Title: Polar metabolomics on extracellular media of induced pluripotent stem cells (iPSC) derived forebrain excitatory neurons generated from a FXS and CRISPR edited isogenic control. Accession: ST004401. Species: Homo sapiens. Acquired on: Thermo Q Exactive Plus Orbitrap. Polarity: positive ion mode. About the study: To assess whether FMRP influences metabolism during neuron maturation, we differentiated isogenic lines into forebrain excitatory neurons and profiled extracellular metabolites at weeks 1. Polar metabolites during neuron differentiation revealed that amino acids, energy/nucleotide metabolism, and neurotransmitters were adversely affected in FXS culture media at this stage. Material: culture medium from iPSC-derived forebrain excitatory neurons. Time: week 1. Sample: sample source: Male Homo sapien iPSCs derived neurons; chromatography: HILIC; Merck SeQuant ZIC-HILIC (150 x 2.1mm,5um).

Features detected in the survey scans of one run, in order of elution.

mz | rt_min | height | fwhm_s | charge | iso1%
99.092 | 1.80 | 1.6e5 | 116 | - | -
146.118 | 1.80 | 1.3e5 | 96 | - | -
167.093 | 1.80 | 1.2e5 | 118 | - | -
164.082 | 1.80 | 1.0e5 | 121 | - | -
143.118 | 1.80 | 9.7e4 | 114 | - | -
178.131 | 1.80 | 6.0e4 | 35 | - | -
208.023 | 1.80 | 5.0e4 | 38 | - | -
158.040 | 1.80 | 4.7e4 | 32 | - | -
156.113 | 1.80 | 4.4e4 | 10 | - | -
200.128 | 1.80 | 4.4e4 | 112 | - | -
71.061 | 1.80 | 4.2e4 | 12 | - | -
164.107 | 1.80 | 4.0e4 | 89 | - | -
153.114 | 1.80 | 3.8e4 | 50 | - | -
134.118 | 1.80 | 3.8e4 | 79 | - | -
147.092 | 1.80 | 3.7e4 | 9 | - | -
179.119 | 1.80 | 3.7e4 | 9 | - | -
221.103 | 1.80 | 3.7e4 | 13 | - | -
128.090 | 1.80 | 3.6e4 | 92 | - | -
160.901 | 1.80 | 3.5e4 | 19 | - | -
230.139 | 1.80 | 3.4e4 | 19 | - | -
199.108 | 1.80 | 2.8e4 | 13 | - | -
255.137 | 1.80 | 2.8e4 | 9 | - | -
139.061 | 1.80 | 2.6e4 | 13 | - | -
199.217 | 1.82 | 1.1e5 | 26 | - | -
118.082 | 1.82 | 8.6e4 | 22 | - | -
209.103 | 1.82 | 3.4e4 | 12 | - | -
107.050 | 1.82 | 3.3e4 | 32 | - | -
200.093 | 1.82 | 3.1e4 | 31 | - | -
238.180 | 1.82 | 2.9e4 | 25 | - | -
190.098 | 1.82 | 2.8e4 | 25 | - | -
296.052 | 1.82 | 2.7e4 | 9 | - | -
164.128 | 1.85 | 3.0e4 | 10 | - | -
177.066 | 1.85 | 2.3e4 | 16 | - | -
168.113 | 1.87 | 9.1e4 | 118 | - | -
101.116 | 1.87 | 4.1e4 | 26 | - | -
628.195 | 1.89 | 1.2e5 | 9 | 1 | 51
776.232 | 1.89 | 6.3e4 | 9 | 1 | 71
555.176 | 1.89 | 5.6e4 | 9 | - | -
144.077 | 1.89 | 3.6e4 | 16 | - | -
214.984 | 1.89 | 3.4e4 | 13 | - | -
371.101 | 1.92 | 1.2e5 | 9 | 1 | 32
554.176 | 1.92 | 8.5e4 | 7 | - | -
223.064 | 1.92 | 8.2e4 | 10 | - | -
702.213 | 1.92 | 8.0e4 | 9 | - | -
297.083 | 1.92 | 6.4e4 | 9 | - | -
177.139 | 1.92 | 6.4e4 | 34 | - | -
311.126 | 1.92 | 5.1e4 | 7 | - | -
122.081 | 1.92 | 5.0e4 | 52 | - | -
663.453 | 1.92 | 4.1e4 | 17 | - | -
160.076 | 1.92 | 4.0e4 | 44 | - | -
182.190 | 1.94 | 9.5e4 | 35 | - | -
211.181 | 1.94 | 8.6e4 | 29 | - | -
471.294 | 1.97 | 3.7e5 | 7 | 1 | 27
494.370 | 1.97 | 3.0e5 | 7 | - | -
150.027 | 1.97 | 3.2e4 | 20 | - | -
448.328 | 1.99 | 3.9e5 | 9 | - | -
415.211 | 1.99 | 3.1e5 | 9 | - | -
113.060 | 1.99 | 2.7e5 | 19 | - | -
505.411 | 1.99 | 2.6e5 | 6 | - | -
434.312 | 1.99 | 1.8e5 | 7 | - | -
487.268 | 1.99 | 1.5e5 | 7 | - | -
348.202 | 1.99 | 1.5e5 | 7 | - | -
703.213 | 1.99 | 1.4e5 | 4 | - | -
306.217 | 1.99 | 9.8e4 | 6 | - | -
463.328 | 1.99 | 5.8e4 | 6 | - | -
432.238 | 2.02 | 3.5e5 | 7 | - | -
304.175 | 2.02 | 1.5e5 | 7 | - | -
95.086 | 2.02 | 1.4e5 | 9 | - | -
398.241 | 2.02 | 1.4e5 | 6 | - | -
267.123 | 2.02 | 1.3e5 | 6 | - | -
137.096 | 2.02 | 1.2e5 | 4 | - | -
195.138 | 2.02 | 1.1e5 | 7 | - | -
381.286 | 2.02 | 1.1e5 | 6 | - | -
279.232 | 2.02 | 8.1e4 | 9 | - | -
105.070 | 2.04 | 3.1e5 | 10 | - | -
111.081 | 2.04 | 1.3e5 | 20 | - | -
99.044 | 2.04 | 1.3e5 | 20 | - | -
109.101 | 2.04 | 1.2e5 | 26 | - | -
104.475 | 2.09 | 3.7e5 | 6 | - | -
101.060 | 2.09 | 1.2e5 | 23 | - | -
74.605 | 2.09 | 7.9e4 | 18 | - | -
508.100 | 2.11 | 3.3e5 | 17 | - | -
104.362 | 2.11 | 3.1e5 | 8 | - | -
149.000 | 2.11 | 2.8e5 | 10 | - | -
195.005 | 2.11 | 2.8e5 | 13 | - | -
470.463 | 2.11 | 2.7e5 | 7 | - | -
983.242 | 2.11 | 2.3e5 | 24 | - | -
109.051 | 2.11 | 1.8e5 | 11 | - | -
467.323 | 2.11 | 1.8e5 | 8 | - | -
117.786 | 2.11 | 1.8e5 | 13 | - | -
135.053 | 2.11 | 1.4e5 | 18 | - | -
465.229 | 2.11 | 1.3e5 | 8 | - | -
104.587 | 2.11 | 1.2e5 | 7 | - | -
160.062 | 2.13 | 3.2e5 | 13 | - | -
469.810 | 2.13 | 2.7e5 | 11 | - | -
97.026 | 2.13 | 2.5e5 | 17 | - | -
137.046 | 2.13 | 2.4e5 | 10 | - | -
98.032 | 2.13 | 1.0e5 | 10 | - | -
283.058 | 2.18 | 2.0e5 | 13 | - | -
223.154 | 2.18 | 1.6e5 | 8 | - | -
